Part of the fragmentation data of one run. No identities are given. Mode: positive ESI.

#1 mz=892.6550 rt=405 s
Mass: 184.074, 834.604, 892.656
rel_int: 10, 100, 13

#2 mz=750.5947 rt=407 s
Mass: 184.075, 203.180, 269.227, 292.299, 361.275, 387.289, 390.278, 484.280, 609.526, 732.538
rel_int: 6, 5, 4, 5, 100, 7, 61, 9, 33, 5

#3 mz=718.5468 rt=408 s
Mass: 184.074, 577.521
rel_int: 36, 100

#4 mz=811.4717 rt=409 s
Mass: 125.000, 184.074, 185.077, 809.034
rel_int: 6, 100, 23, 9

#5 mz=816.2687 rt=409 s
Mass: 184.072, 185.076, 186.082, 186.098, 187.083, 188.088, 787.614, 814.593, 814.625
rel_int: 100, 67, 52, 8, 8, 11, 23, 17, 29

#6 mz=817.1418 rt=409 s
Mass: 184.073, 186.079, 526.329, 627.539, 633.547
rel_int: 72, 54, 30, 33, 100

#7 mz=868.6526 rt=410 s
Mass: 184.073, 810.603, 868.659
rel_int: 13, 100, 11

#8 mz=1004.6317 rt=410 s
Mass: 184.073, 810.604, 1004.632
rel_int: 12, 100, 21

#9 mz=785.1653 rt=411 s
Mass: 184.074, 185.072, 281.053
rel_int: 100, 5, 9

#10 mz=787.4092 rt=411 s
Mass: 125.000, 184.074, 185.076, 785.111
rel_int: 4, 100, 13, 5

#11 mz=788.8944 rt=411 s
Mass: 125.000, 184.074, 185.077, 186.078, 786.110
rel_int: 6, 100, 49, 22, 12

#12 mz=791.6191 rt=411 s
Mass: 127.006, 184.075, 185.078, 186.078, 187.078, 188.083, 606.557, 789.608, 791.620
rel_int: 1, 21, 9, 12, 3, 2, 9, 2, 100

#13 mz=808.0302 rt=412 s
Mass: 184.072, 185.079, 186.076, 562.494, 603.565, 625.530, 749.521, 786.596, 787.627, 787.665, 788.606
rel_int: 96, 14, 11, 9, 10, 25, 33, 100, 78, 6, 17

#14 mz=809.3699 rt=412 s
Mass: 146.984, 184.073, 604.540, 625.519, 626.523, 749.517, 750.515, 788.622
rel_int: 9, 100, 13, 18, 35, 13, 57, 10

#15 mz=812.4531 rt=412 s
Mass: 184.073, 185.076, 186.077, 810.038, 810.602
rel_int: 100, 23, 8, 4, 5

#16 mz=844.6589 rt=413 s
Mass: 184.074, 786.603, 844.655
rel_int: 18, 100, 12

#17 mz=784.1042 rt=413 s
Mass: 125.001, 184.073, 185.075
rel_int: 4, 100, 12

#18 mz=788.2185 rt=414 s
Mass: 125.000, 184.074, 185.077
rel_int: 6, 100, 18

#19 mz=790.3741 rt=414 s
Mass: 124.998, 184.074, 185.078, 186.079, 187.085, 596.168, 603.540, 605.556, 609.551, 786.595, 787.096, 787.605
rel_int: 5, 100, 35, 32, 8, 5, 7, 38, 4, 27, 8, 18

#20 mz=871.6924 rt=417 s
Mass: 184.075, 574.494, 600.502, 688.541, 800.606, 808.515, 811.527, 812.523, 812.610, 813.622
rel_int: 16, 5, 5, 9, 7, 4, 4, 18, 9, 100

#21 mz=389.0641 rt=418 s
Mass: 116.969, 134.979, 195.037, 371.056, 389.069
rel_int: 35, 5, 100, 17, 5

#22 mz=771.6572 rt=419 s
Mass: 184.074, 341.303, 627.537, 628.535, 629.547, 630.547
rel_int: 100, 4, 10, 6, 10, 42

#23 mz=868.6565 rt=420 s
Mass: 184.073, 810.604, 868.657
rel_int: 11, 100, 28

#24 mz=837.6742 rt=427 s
Mass: 125.000, 184.074, 185.076, 834.963
rel_int: 5, 100, 28, 12

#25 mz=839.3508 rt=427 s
Mass: 125.001, 184.073, 185.076, 186.080, 525.372, 824.632, 835.973, 837.621
rel_int: 8, 99, 35, 6, 6, 8, 6, 100

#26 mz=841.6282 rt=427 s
Mass: 87.096, 184.073, 185.076, 186.078, 187.076, 656.570, 658.518, 841.640
rel_int: 1, 12, 3, 5, 1, 10, 1, 100

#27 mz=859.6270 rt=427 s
Mass: 653.551, 654.557, 675.536, 676.541, 799.535, 800.529, 800.604, 801.627
rel_int: 6, 8, 24, 100, 19, 98, 4, 16

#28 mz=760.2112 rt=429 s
Mass: 86.098, 125.000, 184.073, 741.618, 758.557
rel_int: 4, 6, 100, 5, 6

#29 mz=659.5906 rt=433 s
Mass: 203.180, 269.226, 270.230, 287.237, 288.241, 337.274, 338.278, 361.273, 362.278, 624.508, 642.520
rel_int: 5, 5, 6, 11, 9, 95, 100, 16, 16, 25, 63

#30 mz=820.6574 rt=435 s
Mass: 184.074, 547.474, 575.508, 760.506, 762.603
rel_int: 65, 6, 6, 8, 100

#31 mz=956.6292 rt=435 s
Mass: 184.074, 762.602, 956.635
rel_int: 13, 100, 29

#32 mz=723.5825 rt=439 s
Mass: 580.538, 581.542, 582.545
rel_int: 24, 18, 100

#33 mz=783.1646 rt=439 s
Mass: 184.073, 395.074, 589.059, 589.103, 641.547
rel_int: 100, 74, 39, 10, 10

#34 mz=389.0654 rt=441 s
Mass: 116.969, 134.978, 195.037, 371.057, 389.067
rel_int: 33, 5, 100, 16, 4

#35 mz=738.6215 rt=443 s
Mass: 126.022, 236.239, 260.243, 264.271, 282.282, 369.355, 370.353, 371.353, 558.559, 576.588, 736.313, 738.613
rel_int: 2, 2, 2, 10, 2, 10, 1, 1, 14, 1, 2, 100

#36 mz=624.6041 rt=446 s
Mass: 59.064, 59.084, 195.035, 264.269, 282.280, 327.263, 337.272, 338.275, 339.283, 383.364, 383.381, 547.491, 548.543, 589.518, 607.533, 624.608
rel_int: 18, 2, 1, 13, 3, 1, 1, 2, 1, 6, 1, 1, 6, 1, 1, 100

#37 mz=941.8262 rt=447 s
Mass: 59.063, 184.071, 185.075, 606.570, 616.184, 638.586, 701.495, 736.558, 747.605, 795.645, 797.547, 799.673, 821.642, 824.624, 853.591, 853.617, 856.612, 859.625, 905.695, 923.685, 938.678, 938.797, 938.858, 941.831
rel_int: 7, 1, 1, 1, 12, 1, 1, 1, 7, 1, 1, 1, 3, 1, 1, 2, 1, 1, 1, 1, 1, 1, 1, 100

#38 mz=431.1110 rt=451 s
Mass: 116.969, 195.037, 237.083, 431.110
rel_int: 20, 61, 100, 8

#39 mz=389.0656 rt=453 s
Mass: 116.968, 134.979, 195.037, 371.055, 389.065
rel_int: 32, 4, 100, 18, 5

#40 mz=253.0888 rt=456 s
Mass: 59.064, 116.969, 134.979, 195.037, 253.090
rel_int: 42, 77, 5, 100, 10

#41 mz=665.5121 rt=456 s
Mass: 384.147, 439.204, 440.207, 441.213, 495.266, 496.272, 497.276, 552.334, 553.338, 608.398, 609.401, 665.503
rel_int: 1, 1, 4, 4, 2, 12, 15, 8, 17, 5, 24, 100

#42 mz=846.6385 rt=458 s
Mass: 184.073, 547.473, 547.493, 549.493, 573.496, 575.504, 601.523, 638.569, 638.591, 641.584, 661.618, 663.570, 762.572, 786.554, 787.562, 787.686, 788.612, 788.682, 846.641
rel_int: 10, 2, 1, 3, 2, 2, 2, 1, 2, 2, 2, 3, 2, 2, 11, 1, 4, 5, 100

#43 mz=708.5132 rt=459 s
Mass: 337.280, 339.288, 411.319, 495.267, 551.336, 575.498, 601.528, 607.389, 663.458, 708.515
rel_int: 11, 8, 5, 30, 24, 8, 10, 23, 79, 100

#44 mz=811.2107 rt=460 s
Mass: 184.074, 616.178, 617.182, 627.588, 751.589, 811.212
rel_int: 27, 15, 66, 4, 7, 100

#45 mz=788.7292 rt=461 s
Mass: 184.074, 185.077, 770.665, 786.175
rel_int: 100, 21, 7, 6

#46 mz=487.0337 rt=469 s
Mass: 162.947, 232.983, 324.915, 427.012, 445.022
rel_int: 5, 23, 55, 100, 6

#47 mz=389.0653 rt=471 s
Mass: 116.969, 134.978, 195.037, 371.055, 389.064
rel_int: 33, 5, 100, 16, 5

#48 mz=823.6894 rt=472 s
Mass: 640.604, 764.597
rel_int: 51, 100

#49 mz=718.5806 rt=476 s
Mass: 121.104, 123.118, 149.133, 184.074, 239.239, 247.240, 257.249, 265.250, 313.275, 339.290, 350.238, 369.355, 420.824, 421.335, 577.517, 603.548, 617.542, 700.548, 718.585
rel_int: 2, 2, 3, 3, 3, 2, 5, 3, 44, 44, 7, 3, 7, 2, 33, 3, 4, 2, 100

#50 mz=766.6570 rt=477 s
Mass: 184.072, 236.235, 252.267, 264.268, 282.272, 327.298, 467.411, 493.384, 493.412, 493.430, 495.444, 521.457, 549.476, 551.494, 574.603, 575.293, 577.524, 579.538, 580.527, 581.551, 586.600, 625.509, 669.289, 706.478, 736.554, 749.584, 766.660
rel_int: 3, 1, 1, 7, 1, 1, 2, 1, 2, 1, 1, 2, 3, 1, 1, 1, 2, 5, 2, 11, 7, 4, 2, 1, 3, 6, 100

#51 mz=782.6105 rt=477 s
Mass: 184.073, 363.290, 391.324, 420.327, 641.588
rel_int: 38, 16, 5, 8, 100

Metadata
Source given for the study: Homo sapiens/Rattus norvegicus
Method: QTOF positive mode
Dataset: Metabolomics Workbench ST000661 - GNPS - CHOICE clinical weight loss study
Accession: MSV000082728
